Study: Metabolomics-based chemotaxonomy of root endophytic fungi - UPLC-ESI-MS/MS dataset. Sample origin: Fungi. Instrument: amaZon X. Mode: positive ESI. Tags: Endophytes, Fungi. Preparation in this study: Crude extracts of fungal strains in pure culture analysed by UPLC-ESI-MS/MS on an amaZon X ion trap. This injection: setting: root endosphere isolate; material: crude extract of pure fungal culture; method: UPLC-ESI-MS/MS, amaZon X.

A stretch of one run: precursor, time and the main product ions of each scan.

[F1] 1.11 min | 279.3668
268.908	12
261.060	36
243.155	9
209.166	14
208.065	82
181.029	10
180.004	100
177.020	32
168.985	9
167.030	20
163.065	18
153.046	19
149.005	10
135.161	9
121.090	25
120.002	11
115.018	10
109.062	10

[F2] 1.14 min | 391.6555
389.010	5
387.805	5
375.071	6
374.162	4
344.972	7
335.138	5
279.000	34
278.236	8
269.118	6
268.135	25
267.093	9
260.890	11
260.326	4
199.056	6
166.988	27
149.965	8
148.980	100
113.080	10

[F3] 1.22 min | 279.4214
261.102	37
248.028	13
243.108	14
233.043	15
209.082	25
208.058	80
201.149	14
191.048	13
181.012	22
179.996	100
177.122	55
173.119	19
169.033	15
167.021	25
152.975	19
149.039	36
137.060	19
131.037	20

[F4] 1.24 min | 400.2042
398.376	27
398.147	15
383.125	23
382.082	9
381.164	23
380.194	18
365.361	14
339.181	19
327.269	10
314.298	10
300.180	10
299.177	9
269.062	10
255.080	14
191.103	12
164.123	25
147.990	10
147.072	100

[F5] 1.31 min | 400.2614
398.296	36
383.144	39
382.873	15
382.359	13
381.993	11
381.445	13
381.149	18
354.934	9
336.173	11
301.133	21
296.023	12
279.804	14
269.090	15
239.128	16
201.085	14
164.046	17
147.052	100
135.175	10

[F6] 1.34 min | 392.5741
376.217	10
375.219	11
374.291	7
373.074	11
335.127	6
279.950	6
279.062	46
278.745	17
269.121	13
268.122	26
267.104	6
260.929	11
251.063	9
199.091	7
167.011	23
149.960	13
148.993	100
112.980	9

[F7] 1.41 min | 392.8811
377.287	7
376.222	11
374.207	8
370.989	5
335.093	8
279.895	6
279.056	68
269.102	12
268.151	33
260.831	7
259.841	8
251.100	8
182.163	6
166.993	27
149.968	10
148.972	100
121.039	6
113.105	8

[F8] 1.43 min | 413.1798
397.198	10
396.255	29
395.218	12
394.230	21
393.335	18
385.147	9
384.108	9
377.276	21
352.991	8
302.311	9
301.090	100
297.147	9
283.988	10
231.214	22
204.116	9
188.997	21
170.911	14
148.054	11

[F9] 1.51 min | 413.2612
395.956	35
395.240	22
394.156	59
393.283	14
377.240	39
368.109	43
366.961	15
352.097	19
313.239	16
312.055	21
301.013	100
300.147	16
285.178	17
269.022	18
231.080	24
188.981	30
159.038	14
146.993	20

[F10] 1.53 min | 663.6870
647.314	3
646.838	2
644.855	2
609.286	6
608.876	3
608.311	24
607.286	100
601.953	2
600.010	2
552.897	4
552.228	25
551.355	7
551.213	54
538.553	3
497.287	4
496.185	7
495.190	23
336.124	3

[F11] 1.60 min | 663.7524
643.840	3
609.303	4
608.416	3
608.262	34
607.645	12
607.258	100
600.046	3
579.022	3
553.325	5
552.227	32
551.846	5
551.237	89
534.395	4
497.269	3
496.286	19
495.205	30
492.055	3
354.135	4

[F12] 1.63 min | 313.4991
297.069	60
296.244	13
296.029	26
295.167	75
284.066	15
281.147	14
278.025	12
257.287	39
255.959	100
254.112	13
250.178	13
241.959	12
220.162	18
201.934	13
201.140	26
199.912	24
165.076	16
109.077	19

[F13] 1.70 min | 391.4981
388.161	4
375.147	4
374.243	5
372.199	4
361.997	3
335.112	7
291.208	3
280.026	3
279.048	46
268.146	19
267.115	4
261.969	5
261.078	4
251.113	3
182.067	9
166.962	20
149.931	7
148.992	100

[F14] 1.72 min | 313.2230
311.308	36
297.214	73
295.245	37
295.056	51
293.980	80
270.997	35
270.081	45
265.022	38
257.258	43
257.042	60
256.021	67
214.097	37
199.979	39
183.147	50
172.116	40
151.049	55
123.083	63
109.058	100

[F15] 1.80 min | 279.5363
264.124	10
263.176	10
243.112	19
208.981	15
208.008	48
207.015	12
191.021	10
182.000	8
180.009	100
173.053	10
154.025	7
153.028	13
149.999	8
149.120	13
135.087	14
121.113	11
109.136	13
105.111	8

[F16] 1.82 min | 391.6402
389.912	3
375.202	4
374.217	6
373.209	5
372.339	5
335.211	3
291.071	3
279.057	29
278.206	3
269.155	5
268.138	23
260.271	7
249.074	3
166.985	15
149.945	6
148.995	100
121.042	6
112.960	4

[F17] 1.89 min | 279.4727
262.107	19
261.045	45
245.083	21
209.076	17
208.066	77
193.045	16
191.052	15
182.135	21
180.030	100
179.055	24
177.043	30
167.011	31
163.094	27
150.022	17
149.001	19
135.067	23
121.103	24
119.990	21

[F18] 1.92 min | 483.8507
467.024	100
465.267	82
458.897	44
446.249	49
446.026	46
436.060	43
435.862	63
426.085	44
421.071	56
398.957	55
369.037	89
343.084	48
336.123	86
335.217	60
334.073	99
286.868	64
240.049	51
210.847	72

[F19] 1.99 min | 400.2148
398.295	46
383.267	19
369.175	9
339.170	11
315.928	9
310.078	10
309.087	9
301.022	9
300.074	18
299.093	16
269.133	8
256.255	8
244.005	8
226.116	8
199.078	9
186.173	13
147.949	15
147.050	100

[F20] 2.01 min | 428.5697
419.804	23
411.837	25
410.299	32
409.326	25
409.138	43
406.701	23
405.195	34
397.204	22
382.054	28
381.206	23
338.099	34
335.087	25
333.022	24
328.195	37
327.154	31
310.063	69
215.991	41
146.993	100

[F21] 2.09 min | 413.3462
397.146	20
396.363	7
396.202	20
395.328	9
395.106	8
393.978	8
377.146	17
370.158	10
368.016	10
367.066	8
357.366	13
334.241	9
301.039	100
286.039	8
229.235	7
217.047	13
171.022	15
147.109	7

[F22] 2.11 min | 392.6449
391.135	6
376.243	16
375.302	8
374.186	11
352.088	7
279.030	58
269.141	10
268.120	34
267.203	9
260.743	13
260.245	15
259.841	10
251.061	12
166.989	38
164.995	8
150.033	13
148.993	100
113.066	11

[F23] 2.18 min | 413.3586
397.150	55
396.328	14
395.814	9
395.301	30
394.342	20
394.134	11
378.358	14
378.101	11
377.304	30
375.459	13
371.085	9
320.099	25
302.079	18
301.093	100
200.178	11
188.897	11
134.075	9
133.026	16

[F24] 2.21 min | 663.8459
647.343	4
646.903	5
609.177	4
608.335	28
607.658	4
607.289	94
579.804	3
569.798	4
553.294	9
552.237	40
551.696	11
551.224	100
501.009	4
497.170	7
496.169	12
495.308	4
495.173	23
330.029	3

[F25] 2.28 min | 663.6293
619.844	5
609.354	4
608.292	25
607.579	3
607.269	100
601.136	4
592.181	4
576.892	4
553.271	7
552.265	42
551.926	5
551.208	92
544.959	4
532.724	4
497.333	5
496.212	24
495.213	12
336.103	7

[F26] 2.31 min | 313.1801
297.199	82
296.059	73
295.078	38
294.311	79
278.148	61
267.209	52
266.148	35
256.938	52
256.126	43
255.951	85
254.189	41
237.107	37
233.022	41
219.021	41
211.084	52
209.043	75
137.054	49
133.098	100

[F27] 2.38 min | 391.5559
389.059	4
388.184	4
374.211	7
297.150	3
280.036	4
279.080	32
278.791	18
268.102	23
267.117	4
260.866	3
251.110	4
183.094	4
181.978	5
166.971	28
149.955	6
148.991	100
147.050	6
120.983	5

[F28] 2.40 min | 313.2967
297.141	40
296.082	93
295.075	35
294.213	33
293.926	39
285.209	36
281.047	19
269.834	24
256.078	40
255.884	52
255.053	19
239.742	18
239.272	39
232.991	18
220.834	19
137.077	36
109.116	100
100.897	31

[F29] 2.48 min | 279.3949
263.125	7
261.145	13
219.171	7
209.106	10
208.035	42
201.096	6
191.099	9
181.016	9
180.011	100
177.051	12
166.968	15
163.170	7
152.992	20
148.995	14
145.045	6
135.105	10
121.089	16
120.098	8

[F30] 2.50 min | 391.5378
375.234	7
374.182	4
373.007	4
335.105	7
278.984	18
278.730	8
269.176	5
268.161	22
267.131	9
266.065	6
260.928	5
251.106	6
211.096	5
173.068	4
166.970	24
149.962	8
148.983	100
112.930	5

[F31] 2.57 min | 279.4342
261.016	14
245.209	13
221.163	11
213.022	7
209.145	11
208.010	46
195.218	11
182.053	23
181.108	14
180.007	100
177.035	15
167.006	10
153.042	12
149.138	8
137.091	8
133.097	7
121.107	12
109.127	14

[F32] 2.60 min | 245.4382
227.034	30
226.251	20
225.991	13
217.097	50
216.166	26
215.127	54
203.005	26
199.151	100
198.084	13
187.990	25
186.209	66
185.136	23
184.147	13
172.960	14
170.959	13
163.178	32
120.029	70
119.047	28

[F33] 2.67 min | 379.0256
363.195	23
362.152	39
360.093	23
309.244	34
297.158	27
295.223	33
293.216	46
255.086	25
253.164	74
252.140	40
251.076	100
225.166	38
199.197	49
197.078	41
194.989	36
171.108	93
159.116	80
157.076	88

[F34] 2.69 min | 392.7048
377.128	5
374.272	8
374.046	7
335.081	8
279.879	7
278.988	47
268.173	39
267.152	6
260.967	6
260.719	10
260.055	8
259.763	8
251.189	16
166.981	26
149.960	7
148.988	100
121.027	6
112.972	6

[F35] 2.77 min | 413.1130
397.102	23
395.146	22
394.134	28
393.266	25
378.222	17
377.151	17
375.977	20
368.249	14
367.100	14
349.865	13
327.295	16
308.087	13
302.007	17
301.074	100
273.124	14
217.196	12
205.210	15
149.013	13

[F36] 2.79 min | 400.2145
398.237	12
383.213	27
381.153	14
380.920	23
367.004	14
354.993	14
352.935	13
352.208	12
340.237	15
339.366	17
311.022	13
300.116	40
295.334	12
287.022	12
269.018	12
201.004	12
164.022	13
147.058	100

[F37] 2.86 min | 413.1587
395.217	45
394.244	24
380.144	22
378.239	38
377.196	48
368.035	27
341.653	23
341.353	36
339.334	23
325.056	25
302.047	58
301.207	41
301.010	100
287.270	34
231.144	44
219.897	22
188.981	29
170.922	47

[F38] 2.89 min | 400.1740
398.328	23
383.882	9
383.315	8
383.074	47
382.022	27
381.087	22
380.085	18
368.056	22
362.947	8
353.039	8
332.178	10
300.057	9
297.210	11
254.121	10
241.085	12
228.179	17
224.928	9
147.045	100

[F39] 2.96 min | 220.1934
202.051	47
201.867	17
197.108	45
184.146	48
160.878	28
159.051	21
147.084	48
124.991	100
118.062	4
101.017	61

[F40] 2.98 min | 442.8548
427.087	9
426.718	10
426.170	7
425.075	10
424.125	11
423.059	11
415.193	8
410.089	8
396.017	10
382.804	9
381.104	6
287.221	11
277.085	6
246.141	9
245.106	100
228.059	45
199.099	19
154.055	11

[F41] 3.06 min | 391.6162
389.186	6
375.101	5
373.980	5
373.090	13
372.131	6
335.226	6
321.110	5
279.069	32
268.190	23
211.106	5
209.108	7
207.059	6
182.154	7
168.073	5
166.998	25
149.991	17
149.014	100
113.122	9

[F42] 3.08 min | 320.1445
302.113	10
301.192	18
300.985	21
299.956	13
298.334	7
294.272	10
291.119	14
290.045	100
289.082	15
283.193	14
232.053	7
201.000	7
189.990	12
181.027	21
177.053	7
164.968	20
161.934	16
160.976	9

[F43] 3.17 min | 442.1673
425.971	5
424.936	26
423.947	100
406.957	3
405.934	12
396.989	2
377.949	3

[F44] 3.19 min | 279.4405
261.179	12
260.146	19
252.136	12
245.050	27
244.013	13
243.058	13
208.097	23
191.083	22
182.028	16
180.034	100
173.172	13
172.986	13
166.959	14
165.156	17
163.068	13
153.094	20
149.078	48
135.057	24

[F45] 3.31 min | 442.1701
425.939	10
425.279	7
425.047	8
424.893	21
423.957	100
423.366	8
422.964	7
410.172	9
409.323	5
405.941	26
396.946	5
396.164	5
391.866	5
377.996	7
370.026	9
354.002	4
279.959	5
248.900	8

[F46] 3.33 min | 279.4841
261.138	29
260.127	22
245.088	20
241.982	15
209.081	15
208.060	82
191.082	24
182.103	23
181.044	14
180.149	13
180.008	100
173.120	16
167.001	15
162.134	14
149.021	24
135.025	16
123.128	16
111.102	13

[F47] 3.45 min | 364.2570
347.974	3
347.375	4
347.057	15
346.808	3
346.099	100
345.140	4
336.063	3
327.982	3
319.005	4
306.774	4
303.137	3
289.084	6
263.011	4
216.960	6
192.956	4
139.147	4
121.117	6
112.149	12

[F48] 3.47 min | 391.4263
374.136	11
373.065	26
372.122	50
291.012	10
279.050	33
278.743	7
275.016	8
274.097	10
268.154	15
267.094	10
260.707	8
222.150	13
196.078	9
178.168	6
166.997	26
149.024	100
142.064	13
121.065	6

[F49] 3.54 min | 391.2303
388.773	7
374.170	12
373.104	8
372.168	25
350.932	5
299.979	6
291.990	5
291.036	6
279.062	35
277.773	8
268.123	6
235.009	5
211.022	4
182.055	5
166.956	18
150.039	5
149.880	7
148.958	100

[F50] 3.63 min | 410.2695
393.166	14
392.070	100
391.029	19
375.117	15
374.131	82
363.020	8
362.066	11
357.115	13
356.099	50
346.044	9
345.089	21
344.098	93
312.041	31
260.988	43
243.002	8
242.129	11
230.936	9
166.024	11

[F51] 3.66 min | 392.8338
376.050	5
375.055	33
374.068	3
361.991	4
361.052	27
343.041	6
342.002	3
333.082	9
301.038	19
300.055	100
279.066	3
217.074	5
216.051	40
149.025	7

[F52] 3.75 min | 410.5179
394.059	8
393.114	30
392.048	100
375.070	12
374.094	56
357.089	20
356.028	88
351.105	7
345.075	25
344.085	79
313.046	10
312.051	37
294.024	9
276.024	10
261.013	49
243.044	8
242.126	36
231.046	10

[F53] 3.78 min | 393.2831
377.307	13
376.085	80
375.047	74
374.161	37
361.069	37
358.974	16
358.139	31
300.015	100
296.037	15
294.006	21
280.043	18
279.130	19
268.123	32
267.044	14
216.031	17
166.953	16
150.003	23
148.961	66

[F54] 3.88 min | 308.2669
291.077	45
290.092	83
289.037	100
288.040	10
273.006	26
267.044	11
266.095	41
263.061	40
262.061	11
249.095	29
247.196	12
232.069	11
231.059	92
210.049	12
193.014	93
180.979	16
140.148	13
116.081	12

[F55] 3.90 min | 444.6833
429.319	13
428.267	18
427.312	6
427.079	22
426.223	34
425.059	8
416.226	5
411.091	5
408.191	8
402.172	11
401.067	17
400.107	100
380.932	7
233.003	15
230.928	6
194.969	17
167.049	9
156.011	12

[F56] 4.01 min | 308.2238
291.067	11
290.072	44
289.046	100
274.081	4
273.135	4
271.092	13
266.131	12
263.088	11
250.053	3
249.120	15
247.017	13
243.035	5
231.029	24
193.009	45
181.048	5
157.048	3
116.106	4
111.073	3

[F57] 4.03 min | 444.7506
429.194	11
428.222	24
427.197	39
426.234	100
425.145	6
417.277	4
408.243	9
400.251	7
398.334	5
398.145	11
381.089	5
359.298	4
304.214	13
288.191	7
277.190	9
276.189	32
258.220	4
206.094	5

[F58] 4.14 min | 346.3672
329.006	4
328.065	5
327.007	6
318.807	2
315.050	4
312.971	11
301.087	2
300.337	2
284.974	3
248.986	3
248.030	3
234.990	31
218.007	8
216.976	100
189.980	2
188.964	3
136.079	3
112.147	88

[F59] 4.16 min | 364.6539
348.131	7
347.155	15
346.084	74
345.048	100
331.078	5
328.919	5
328.057	8
317.997	5
314.071	4
302.142	5
294.994	4
289.115	5
281.172	6
265.044	5
260.985	5
247.981	7
231.046	6
156.074	26

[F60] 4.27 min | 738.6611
720.373	2
594.280	7
593.245	29
592.268	100
431.270	14
430.271	50
412.312	5

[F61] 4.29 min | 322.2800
306.064	22
305.014	100
304.013	3
303.087	5
287.978	7
287.050	48
269.240	2
246.013	2
244.989	17
229.026	3
218.928	2
209.029	3
194.959	2

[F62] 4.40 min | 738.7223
721.940	13
721.448	12
720.987	13
720.340	23
720.041	9
718.982	16
701.176	12
692.083	9
690.804	9
675.023	12
593.297	43
592.253	100
475.100	10
432.070	9
431.254	13
430.278	39
403.033	24
378.117	20

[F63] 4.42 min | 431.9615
430.305	62
415.098	58
414.290	12
414.082	100
413.090	23
412.176	11
397.054	23
396.097	19
386.044	10
376.081	11
360.034	11
292.027	35
273.050	9
246.048	18
228.009	9
222.099	12
168.137	9
142.036	27

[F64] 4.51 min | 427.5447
409.981	18
408.998	100
407.906	6
391.976	6
390.962	25
381.045	23
373.007	7
363.017	10
292.071	13
291.092	68
279.969	9
278.993	69
273.056	8
261.031	34
259.995	8
258.974	47
192.986	6
131.074	12

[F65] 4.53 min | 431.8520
430.265	88
415.096	100
414.144	39
413.024	24
412.162	29
402.069	10
397.166	13
390.160	13
387.063	16
367.142	12
318.042	10
292.946	15
290.978	16
274.963	10
262.978	9
262.003	70
250.179	10
185.048	73

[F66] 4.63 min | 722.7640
610.928	2
578.287	5
577.275	30
576.279	100
415.330	23
414.290	43
397.270	4
396.317	8

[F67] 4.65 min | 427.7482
419.991	42
413.239	97
412.213	54
410.252	92
409.085	33
408.045	91
396.195	40
392.297	45
391.963	34
363.053	52
315.990	50
291.029	100
276.196	32
259.038	63
207.152	35
206.158	47
195.048	48
193.044	37

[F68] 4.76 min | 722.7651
720.294	6
704.448	7
703.912	3
677.886	3
675.814	3
674.806	2
658.057	6
578.183	3
577.330	38
576.318	100
573.988	3
498.303	2
438.071	6
419.231	3
416.283	4
415.305	19
414.297	50
396.244	10

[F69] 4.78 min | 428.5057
413.222	42
412.069	63
411.196	51
410.195	79
409.088	88
393.146	20
332.073	21
315.129	27
291.053	100
279.064	22
276.168	29
261.055	19
259.030	54
206.112	18
167.003	23
150.147	22
147.025	27
145.045	20

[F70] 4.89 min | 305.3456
302.085	6
287.889	18
287.046	100
286.098	20
261.211	6
258.968	26
258.045	6
250.054	8
248.071	8
245.989	6
243.069	8
226.916	12
208.029	7
206.177	7
204.951	8
186.083	5
182.115	6
179.959	6

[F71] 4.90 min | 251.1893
233.068	3
223.091	4
219.041	3
209.072	100
207.042	2
205.078	3
203.105	13
167.036	3
139.024	3

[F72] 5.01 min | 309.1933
292.087	5
291.045	65
290.108	7
273.062	15
263.067	7
249.095	11
221.010	9
194.958	9
193.024	7
170.015	6
169.013	100
160.083	4
159.070	72
152.023	5
151.015	45
141.096	65
124.052	6
123.060	55

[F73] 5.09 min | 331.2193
313.979	6
313.028	50
290.130	2
289.000	12
287.081	10
234.040	10
232.980	100
190.947	11

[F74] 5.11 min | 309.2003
292.019	10
291.054	68
278.957	3
276.953	13
273.065	20
262.994	7
249.024	7
247.079	5
221.023	7
194.977	5
192.998	6
169.917	5
169.015	100
160.064	4
159.061	63
151.026	39
141.062	61
123.078	59
